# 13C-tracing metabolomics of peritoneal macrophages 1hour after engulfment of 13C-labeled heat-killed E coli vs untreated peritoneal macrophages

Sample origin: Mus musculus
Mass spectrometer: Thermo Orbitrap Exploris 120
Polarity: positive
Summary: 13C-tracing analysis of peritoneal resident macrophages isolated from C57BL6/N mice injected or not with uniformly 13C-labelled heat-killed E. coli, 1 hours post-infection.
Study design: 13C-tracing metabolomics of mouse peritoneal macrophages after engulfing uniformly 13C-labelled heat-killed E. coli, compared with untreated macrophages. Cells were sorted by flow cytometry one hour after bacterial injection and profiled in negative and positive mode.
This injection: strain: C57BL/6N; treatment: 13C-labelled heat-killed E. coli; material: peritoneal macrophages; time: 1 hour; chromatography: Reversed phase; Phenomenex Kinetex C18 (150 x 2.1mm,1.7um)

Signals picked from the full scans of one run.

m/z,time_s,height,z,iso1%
677.495,101,1.8e5,-,-
681.642,101,1.7e5,-,-
195.123,101,1.5e5,-,-
773.571,101,1.3e5,-,-
300.192,101,1.1e5,-,-
663.204,101,9.9e4,-,-
580.180,101,9.7e4,-,-
646.770,101,6.1e5,-,-
754.565,101,2.4e5,-,-
345.144,101,1.4e5,-,-
596.312,101,1.3e5,-,-
192.138,101,1.0e5,-,-
677.638,101,8.9e4,-,-
232.154,101,8.5e4,-,-
274.176,101,6.7e4,-,-
326.207,101,6.1e4,-,-
253.118,102,4.3e5,-,-
298.097,102,1.1e5,-,-
505.776,102,9.5e4,-,-
229.155,102,9.1e5,1,10
280.129,102,4.4e5,-,-
294.145,102,4.3e5,-,-
235.111,102,1.7e5,-,-
247.165,102,8.2e4,-,-
239.149,102,6.5e5,-,-
261.131,102,4.7e5,-,-
223.108,102,4.1e5,-,-
318.148,102,1.9e5,-,-
256.175,102,1.2e5,-,-
465.854,102,9.0e4,-,-
86.097,102,6.9e4,-,-
267.134,103,8.2e5,-,-
216.134,103,6.9e5,-,-
294.861,103,4.8e5,-,-
199.108,103,3.2e5,-,-
281.113,103,2.2e5,-,-
275.110,103,1.3e5,-,-
295.195,103,1.2e5,-,-
262.119,103,7.4e4,-,-
84.081,103,1.3e6,-,-
99.081,103,4.0e5,-,-
295.129,103,2.7e5,-,-
517.528,103,1.3e5,-,-
277.118,103,1.1e5,-,-
157.084,103,7.4e4,-,-
368.111,103,6.2e4,-,-
237.123,103,7.3e5,-,-
217.155,103,4.1e5,-,-
283.175,103,3.1e5,-,-
300.199,103,2.8e5,2,51
305.157,103,2.8e5,-,-
242.207,103,9.7e4,-,-
599.390,103,5.6e4,-,-
319.136,103,9.3e4,-,-
314.181,103,9.0e4,-,-
89.507,103,8.8e4,-,-
225.110,103,8.0e4,-,-
530.344,103,6.3e4,-,-
295.165,104,6.9e5,1,15
344.228,104,5.2e5,1,14
370.126,104,3.0e5,-,-
349.183,104,2.1e5,-,-
265.675,104,2.0e5,2,25
327.201,104,1.8e5,-,-
302.207,104,1.2e5,-,-
183.099,104,1.2e5,-,-
358.207,104,1.1e5,-,-
120.081,104,6.5e4,-,-
306.146,104,6.1e4,-,-
180.102,104,1.0e6,-,-
265.155,104,7.8e5,1,14
314.207,104,8.2e4,-,-
158.096,104,7.2e4,-,-
363.163,104,6.7e4,-,-
388.254,104,6.3e5,1,16
233.150,104,2.7e5,-,-
393.210,104,2.0e5,-,-
371.228,104,1.7e5,-,-
705.223,104,1.5e5,-,-
201.008,104,1.1e5,-,-
227.175,104,5.7e4,-,-
848.818,104,5.0e5,-,-
848.617,104,4.7e5,-,-
849.018,104,4.5e5,-,-
846.015,104,2.9e5,-,-
849.218,104,2.7e5,-,-
834.610,104,2.5e5,-,-
809.400,104,2.4e5,-,-
845.814,104,2.4e5,-,-
846.215,104,2.3e5,-,-
834.811,104,2.0e5,-,-
382.126,104,1.7e5,-,-
251.139,104,1.7e5,-,-
845.614,104,1.6e5,-,-
402.233,104,1.3e5,-,-
257.226,104,1.2e5,-,-
835.012,104,1.2e5,-,-
246.170,104,6.9e4,-,-
432.280,105,5.9e5,1,17
808.998,105,5.2e5,-,-
243.170,105,4.0e5,-,-
808.798,105,4.0e5,-,-
809.199,105,3.8e5,-,-
217.155,105,3.3e5,-,-
297.127,105,2.4e5,-,-
834.410,105,2.1e5,-,-
437.236,105,1.8e5,-,-
808.597,105,1.5e5,1,72
304.166,105,1.3e5,-,-
415.254,105,1.3e5,-,-
251.206,105,6.3e4,-,-
420.727,105,7.1e5,-,-
357.214,105,5.4e5,-,-
446.260,105,1.4e5,-,-
316.223,105,1.0e5,-,-
112.519,105,6.8e4,-,-
130.159,105,1.3e6,1,6
476.307,105,4.7e5,-,-
219.113,105,2.0e5,-,-
141.091,105,9.1e4,-,-
520.333,106,3.2e5,-,-
294.221,106,1.7e5,-,-
342.239,106,1.1e5,-,-
241.141,106,6.1e4,-,-
870.195,106,1.0e6,2,75
866.941,106,4.9e5,-,-
866.691,106,4.8e5,2,114
564.359,106,2.2e5,-,-
622.310,106,1.7e5,-,-
173.154,106,1.2e5,-,-
954.434,106,8.7e4,-,-
176.143,106,5.8e4,-,-
870.446,106,1.1e6,-,-
313.155,106,8.9e5,1,19
189.148,106,6.7e5,1,10
869.944,106,5.7e5,-,-
870.947,106,5.1e5,-,-
241.204,106,4.8e5,-,-
283.111,106,3.4e5,-,-
253.141,106,3.0e5,-,-
714.114,106,3.0e5,-,-
710.611,106,2.8e5,-,-
779.646,106,2.6e5,-,-
713.864,106,2.5e5,2,81
710.861,106,2.5e5,-,-
318.181,106,2.5e5,-,-
660.346,106,1.8e5,-,-
779.395,106,1.7e5,2,145
889.901,106,1.6e5,-,-
757.888,106,1.4e5,-,-
659.845,106,1.2e5,-,-
408.142,106,1.2e5,-,-
153.127,106,1.1e5,-,-
852.438,106,5.7e4,-,-
171.138,106,1.2e6,1,10
211.130,106,8.3e5,1,10
459.257,106,4.9e5,1,21
215.125,106,4.3e5,-,-
663.600,106,2.9e5,2,48
663.349,106,1.9e5,2,89
304.212,106,1.6e5,-,-
149.023,106,1.5e5,-,-
213.148,106,1.4e5,-,-
352.166,106,1.3e5,-,-
239.125,106,9.2e4,-,-
297.131,106,6.3e4,-,-
260.186,107,5.0e5,-,-
100.011,107,1.3e5,-,-
277.158,107,1.1e5,-,-
183.988,107,1.0e5,-,-
159.084,107,8.6e4,-,-
257.172,107,7.8e4,-,-
419.264,107,7.0e4,-,-
150.128,107,5.9e4,-,-
185.117,107,5.5e4,-,-
99.512,107,1.0e6,-,-
113.096,107,9.2e5,-,-
180.065,107,3.3e5,-,-
410.157,107,1.7e5,-,-
170.118,107,1.4e5,-,-
583.272,107,1.2e5,-,-
111.081,107,6.0e4,-,-
246.101,107,5.9e4,-,-
902.392,107,5.8e4,-,-
259.202,107,9.0e5,-,-
255.157,107,2.7e5,-,-
355.064,107,2.6e5,-,-
691.912,107,2.3e5,-,-
171.099,107,2.2e5,-,-
239.175,107,1.5e5,-,-
183.102,107,1.4e5,-,-
267.120,107,1.3e5,-,-
198.128,107,1.1e5,-,-
691.661,107,1.1e5,-,-
309.131,107,9.3e4,-,-
223.094,107,8.8e4,-,-
330.239,107,8.0e4,-,-
437.275,107,7.2e4,-,-
107.086,107,7.0e4,-,-
297.167,107,6.2e4,-,-
363.238,107,4.3e5,1,23
111.039,107,3.9e5,-,-
167.013,107,2.8e5,-,-
123.117,107,2.2e5,-,-
295.115,107,1.8e5,-,-
281.095,107,1.8e5,-,-
692.163,107,1.6e5,-,-
422.158,107,1.5e5,-,-
111.117,107,1.0e5,-,-
269.172,107,9.3e4,-,-
281.136,107,7.1e4,-,-
237.110,107,6.9e4,-,-
174.957,107,5.9e4,-,-
99.512,108,9.9e5,-,-
293.186,108,2.5e5,-,-
235.094,108,1.5e5,-,-
618.791,108,1.1e5,-,-
290.160,108,8.4e4,-,-
353.157,108,7.6e4,-,-
417.157,108,6.8e4,-,-
169.122,108,2.8e5,-,-
200.996,108,1.4e5,-,-
270.042,108,1.3e5,-,-
107.020,108,8.6e4,-,-
214.141,108,6.5e4,-,-
94.045,108,9.2e5,-,-
204.105,108,6.4e5,-,-
131.974,108,6.2e5,-,-
345.227,108,2.7e5,-,-
590.280,108,2.6e5,2,65
255.120,108,1.8e5,-,-
245.138,108,1.5e5,-,-
285.131,108,1.2e5,-,-
362.254,108,1.2e5,-,-
424.173,108,1.1e5,-,-
291.196,108,1.0e5,-,-
227.127,108,9.5e4,-,-
237.149,108,8.2e4,-,-
215.164,108,7.3e4,-,-
193.159,108,6.0e4,-,-
203.164,108,5.6e4,-,-
385.220,108,3.6e5,1,19
283.115,108,1.0e5,-,-
358.270,108,5.6e4,-,-
411.199,109,8.2e4,-,-
265.105,109,7.8e4,-,-
269.138,109,6.2e4,-,-
355.173,109,5.8e4,-,-
122.547,109,2.7e5,-,-
99.013,109,2.3e5,-,-
169.086,109,1.6e5,-,-
341.157,109,1.6e5,-,-
172.133,109,1.0e5,-,-
397.183,109,8.5e4,-,-
225.146,109,8.2e4,-,-
191.164,109,8.0e4,-,-
209.115,109,7.5e4,-,-
325.126,109,6.6e4,-,-
235.190,109,5.6e4,-,-
309.127,109,1.1e6,1,16
426.189,109,3.9e5,1,21
185.154,109,1.6e5,-,-
194.115,109,1.0e5,-,-
448.173,109,8.7e4,-,-
99.512,110,8.7e5,-,-
90.009,110,3.0e5,-,-
223.181,110,1.4e5,-,-
303.058,110,1.2e5,-,-
123.040,110,9.3e4,-,-
318.887,110,7.1e4,-,-
139.018,110,6.1e4,-,-
496.340,110,3.3e5,1,23
217.180,110,2.7e5,1,16
805.763,110,1.4e5,3,136
281.172,110,1.4e5,-,-
271.115,110,1.4e5,-,-
419.264,110,1.0e5,-,-
332.243,110,7.8e4,-,-
259.190,110,7.1e4,-,-
253.105,110,5.6e4,-,-
273.167,110,4.8e5,1,13
251.185,110,2.0e5,-,-
214.123,110,1.0e5,-,-
311.146,110,1.0e5,-,-
450.189,110,9.8e4,-,-
172.006,110,7.4e4,-,-
116.053,110,6.9e4,-,-
213.983,110,6.0e4,-,-
137.133,110,5.9e5,1,11
115.076,110,5.7e5,-,-
102.536,110,1.9e5,-,-
241.180,110,1.3e5,-,-
462.189,110,1.1e5,-,-
201.185,110,9.0e4,-,-
288.217,110,7.7e4,-,-
97.065,110,6.9e4,-,-
81.070,110,6.8e4,-,-
497.156,110,6.6e4,-,-
223.169,110,6.1e4,-,-
329.159,111,2.7e5,-,-
284.058,111,2.5e5,-,-
68.993,111,1.9e5,-,-
519.138,111,1.7e5,-,-
153.091,111,8.0e4,-,-
254.047,111,6.7e4,-,-
271.152,111,6.3e4,-,-
125.096,111,8.0e4,-,-
313.162,111,8.0e4,-,-
448.291,111,6.9e4,-,-
165.091,111,6.0e4,-,-
171.102,111,5.8e4,-,-
97.515,111,7.8e5,-,-
441.246,111,7.2e5,1,24
339.141,111,3.8e5,1,19
269.136,111,3.2e5,-,-
218.121,111,2.9e5,-,-
401.253,111,1.3e5,-,-
198.149,111,9.5e4,-,-
267.157,111,9.3e4,-,-
293.136,111,7.8e4,-,-
216.159,111,7.5e4,-,-
328.915,111,6.4e4,-,-
299.149,111,6.1e4,-,-
116.524,111,5.9e4,-,-
223.130,111,5.9e4,-,-
110.018,111,1.7e5,-,-
95.044,111,1.1e5,-,-
334.186,111,1.0e5,-,-
287.889,111,9.5e4,-,-
337.162,111,8.3e4,-,-
405.285,111,8.2e4,-,-
423.295,111,8.0e4,-,-
114.964,111,7.8e4,-,-
185.117,111,6.2e4,-,-
343.173,111,6.0e4,-,-
239.161,112,2.6e5,-,-
310.162,112,2.5e5,2,39
445.277,112,1.9e5,1,21
167.999,112,1.0e5,-,-
155.991,112,8.8e4,-,-
566.309,112,8.4e4,-,-
246.243,112,1.0e6,1,17
199.169,112,7.2e5,1,14
118.528,112,4.6e5,-,-
77.999,112,3.7e5,-,-
183.988,112,1.8e5,-,-
291.196,112,1.6e5,-,-
111.969,112,1.5e5,-,-
187.133,112,1.4e5,-,-
309.206,112,1.2e5,-,-
211.133,112,1.2e5,-,-
279.120,112,1.2e5,-,-
251.125,112,1.1e5,-,-
94.546,112,9.6e4,-,-
399.146,112,8.4e4,-,-
606.328,112,8.0e4,-,-
99.014,112,8.5e5,-,-
345.227,112,4.9e5,1,19
112.520,112,1.2e5,-,-
274.165,112,9.5e4,-,-
202.217,112,9.5e4,-,-
279.156,112,8.6e4,-,-
330.675,112,8.1e4,-,-
527.297,112,5.7e4,-,-
359.107,113,2.6e5,-,-
337.125,113,1.8e5,-,-
128.107,113,8.4e4,-,-
207.099,113,6.2e4,-,-
119.029,113,6.1e4,-,-
127.112,113,9.6e5,1,7
145.122,113,3.6e5,-,-
88.509,113,3.3e5,-,-
111.519,113,2.6e5,-,-
331.209,113,2.4e5,-,-
309.227,113,2.3e5,-,-
195.993,113,2.0e5,-,-
99.011,113,1.2e5,-,-
283.188,113,9.8e4,-,-
167.107,113,9.4e4,-,-
140.962,113,7.3e4,-,-
376.202,113,7.2e4,-,-
265.141,113,7.0e4,-,-
307.152,113,6.7e4,-,-
309.167,113,6.2e4,-,-
201.112,113,6.1e4,-,-
235.133,113,5.9e4,-,-
221.190,113,5.6e4,-,-
163.133,113,5.1e5,-,-
98.014,113,5.0e5,-,-
110.519,113,2.7e5,-,-
622.408,113,2.2e5,1,36
365.193,113,1.4e5,-,-
331.248,113,1.2e5,-,-
172.206,113,1.2e5,-,-
107.071,113,1.1e5,-,-
98.514,113,1.1e5,-,-
140.068,113,9.2e4,-,-
325.162,113,8.1e4,-,-
184.485,113,7.9e4,-,-
112.528,113,7.5e4,-,-
